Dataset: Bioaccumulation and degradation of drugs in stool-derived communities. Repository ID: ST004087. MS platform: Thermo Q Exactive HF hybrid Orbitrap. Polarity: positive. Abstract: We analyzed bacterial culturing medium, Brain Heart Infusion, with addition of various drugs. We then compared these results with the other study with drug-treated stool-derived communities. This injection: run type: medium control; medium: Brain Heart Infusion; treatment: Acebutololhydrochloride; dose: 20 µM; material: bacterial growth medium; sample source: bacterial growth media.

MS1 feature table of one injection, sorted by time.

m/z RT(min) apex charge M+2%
116.1436 0.86 1.4e6 - -
398.0216 0.86 1.4e6 1 -
252.1495 0.86 1.4e6 1 68
268.1656 0.86 1.4e6 1 -
326.0432 0.86 1.2e6 1 -
466.1400 0.86 1.2e6 1 -
280.0376 0.86 8.0e5 - -
152.1304 0.86 3.9e5 - -
228.1958 0.86 3.8e5 - -
579.1430 0.86 3.7e5 - -
179.0791 0.86 3.6e5 - -
136.0618 0.87 4.1e6 - -
323.0801 0.87 2.1e6 1 15
477.2435 0.87 1.8e6 1 -
328.0591 0.87 1.5e6 1 -
245.0954 0.87 1.5e6 - -
266.0902 0.87 1.2e6 - -
509.1811 0.87 1.0e6 1 -
74.5233 0.87 9.2e5 - -
105.0701 0.87 9.2e5 - -
230.1398 0.87 8.0e5 - -
74.5246 0.87 6.3e5 - -
369.0858 0.87 5.8e5 - -
337.1396 0.87 5.3e5 - -
288.1917 0.87 3.8e5 - -
525.2233 0.87 3.6e5 - -
469.0106 0.87 3.4e5 - -
368.2181 0.87 3.4e5 - -
594.1422 0.87 4.0e5 - -
99.0556 0.88 3.2e6 1 -
455.2614 0.88 1.1e6 1 -
233.1033 0.88 8.0e5 - -
209.1285 0.88 7.5e5 - -
481.1384 0.88 6.4e5 - -
274.1185 0.88 6.3e5 - -
125.1075 0.88 5.2e5 - -
284.1007 0.88 5.1e5 - -
171.0764 0.88 3.6e5 - -
188.0852 0.88 3.4e5 - -
170.0813 0.89 1.9e6 - -
257.1648 0.89 1.7e6 1 -
152.0706 0.89 1.3e6 - -
177.1386 0.89 1.1e6 - -
141.1022 0.89 1.1e6 - -
524.1804 0.89 1.0e6 1 -
113.1076 0.89 8.0e5 - -
589.3341 0.89 4.1e5 - -
306.1839 0.89 3.4e5 - -
470.2612 0.89 1.7e6 1 -
127.0503 0.89 7.4e5 - -
469.2772 0.89 5.3e5 - -
183.0951 0.90 4.0e6 - -
114.0552 0.90 3.8e6 1 -
131.0816 0.90 2.1e6 - -
249.1345 0.90 1.0e6 - -
342.0748 0.90 8.1e5 - -
491.2589 0.90 7.7e5 - -
539.2395 0.90 5.8e5 - -
154.1590 0.90 5.4e5 - -
375.0674 0.90 4.1e5 - -
467.2867 0.90 4.1e5 - -
323.1270 0.90 4.1e5 - -
523.1960 0.90 3.4e5 - -
338.0798 0.91 3.4e6 1 -
379.1063 0.91 1.0e6 - -
179.0452 0.91 3.7e5 - -
539.1798 0.91 5.6e5 - -
487.2585 0.91 4.2e5 - -
238.1338 0.92 1.7e6 - -
187.0794 0.92 5.7e5 - -
266.0516 0.92 5.2e5 - -
282.1197 0.93 1.8e6 - -
201.9910 0.93 1.3e6 - -
238.1186 0.93 9.5e5 - -
215.0697 0.93 7.9e5 - -
538.1957 0.93 5.4e5 - -
209.1180 0.93 3.9e5 - -
210.1144 0.93 1.3e6 - -
283.1088 0.93 6.8e5 - -
328.1767 0.93 6.1e5 - -
199.0871 0.93 5.9e5 - -
144.0809 0.93 5.1e5 - -
193.0879 0.93 4.8e5 - -
270.0948 0.93 4.6e5 - -
153.0638 0.93 3.6e5 - -
196.1081 0.93 3.5e5 - -
204.0867 0.94 3.9e6 1 -
116.0708 0.94 3.3e6 - -
516.1637 0.94 5.0e5 - -
383.1013 0.94 3.4e5 - -
337.0960 0.95 5.2e5 - -
501.1645 0.95 3.4e5 - -
202.1074 0.95 9.2e5 - -
326.0435 0.95 4.6e5 - -
226.0686 0.96 2.1e6 - -
315.0637 0.96 1.4e6 - -
192.0878 0.96 7.4e5 - -
223.1441 0.96 6.4e5 - -
493.1482 0.96 6.4e5 - -
258.0737 0.96 5.5e5 - -
175.1230 0.96 5.5e5 - -
485.2764 0.96 5.2e5 - -
200.1394 0.96 5.1e5 - -
274.0122 0.96 4.1e5 - -
204.1231 0.97 4.0e6 1 -
294.1183 0.97 3.8e6 1 -
209.1649 0.97 1.5e6 - -
265.0006 0.97 1.4e6 - -
244.1525 0.97 1.1e6 - -
505.2748 0.97 1.1e6 - -
515.1801 0.97 9.3e5 1 -
129.0660 0.97 8.6e5 - -
373.2448 0.97 5.6e5 - -
164.0706 0.97 5.4e5 - -
265.1178 0.97 5.4e5 - -
162.0761 0.97 4.9e5 - -
483.2428 0.97 3.8e5 - -
61.0402 0.97 3.2e6 - -
182.0812 0.97 2.8e6 1 -
190.1074 0.97 2.4e6 1 -
280.1059 0.97 2.0e6 - -
144.1019 0.97 9.0e5 - -
163.0866 0.97 7.2e5 - -
413.2661 0.97 6.0e5 - -
483.2932 0.97 5.4e5 - -
313.1758 0.97 3.5e5 - -
267.0010 0.97 3.4e5 - -
90.0553 0.98 2.9e6 - -
306.0271 0.98 7.1e5 - -
151.0425 0.98 6.9e5 - -
250.9672 0.98 3.8e5 - -
300.1919 0.99 1.3e6 - -
414.0960 0.99 1.2e6 - -
205.0642 0.99 1.1e6 - -
413.1121 0.99 6.6e5 - -
133.0319 0.99 6.4e5 - -
470.1701 0.99 4.7e5 - -
213.9798 0.99 3.7e6 - -
356.2181 0.99 3.2e6 1 -
197.1285 0.99 2.9e6 1 -
154.9903 0.99 2.1e6 - -
129.1024 0.99 2.0e6 1 -
85.0401 0.99 1.3e6 - -
200.0918 0.99 1.2e6 - -
231.9903 0.99 9.7e5 - -
249.1235 0.99 9.5e5 - -
291.9937 0.99 7.8e5 - -
60.5368 0.99 7.3e5 - -
455.1226 0.99 6.1e5 - -
233.0591 0.99 5.7e5 - -
60.5378 0.99 5.0e5 - -
100.0397 0.99 4.4e5 - -
369.1654 0.99 3.9e5 - -
537.2122 0.99 3.4e5 - -
291.1342 0.99 3.4e5 - -
287.2078 1.00 1.2e6 - -
371.0538 1.00 6.9e5 - -
164.0741 1.00 5.1e5 - -
378.2010 1.00 5.1e5 - -
268.1180 1.00 4.5e5 - -
253.0111 1.00 3.7e5 - -
186.0954 1.01 9.9e5 - -
228.1235 1.01 6.3e5 - -
169.0795 1.01 2.4e6 - -
357.0381 1.01 1.9e6 1 -
298.1162 1.01 1.2e6 - -
456.3185 1.01 7.1e5 - -
174.0762 1.01 6.4e5 - -
345.0384 1.01 5.8e5 - -
273.0169 1.01 4.8e5 - -
449.2163 1.01 4.7e5 - -
216.1425 1.01 4.5e5 - -
258.1531 1.01 3.4e5 - -
88.1126 1.02 4.4e6 - -
433.2423 1.02 2.3e6 1 -
140.0707 1.02 2.2e6 1 -
331.2061 1.02 1.9e6 - -
398.0647 1.02 1.6e6 - -
259.1077 1.02 1.2e6 1 -
386.0647 1.02 9.4e5 - -
345.1659 1.02 9.0e5 - -
224.1183 1.02 8.8e5 - -
265.1911 1.02 8.6e5 - -
217.1183 1.02 6.6e5 - -
144.0656 1.02 6.0e5 - -
107.0607 1.02 5.8e5 - -
173.0921 1.02 5.0e5 - -
452.1229 1.02 3.3e5 - -
277.1184 1.03 1.7e6 1 -
184.0969 1.03 1.1e6 - -
269.1496 1.03 7.3e5 - -
223.1077 1.03 5.1e5 - -
79.0189 1.03 5.0e5 - -
368.1583 1.03 4.0e5 - -
257.1496 1.03 2.0e6 - -
352.1844 1.03 1.5e6 1 -
289.1758 1.03 6.9e5 - -
144.1384 1.03 5.2e5 - -
299.1602 1.03 4.9e5 - -
243.1129 1.03 4.1e5 - -
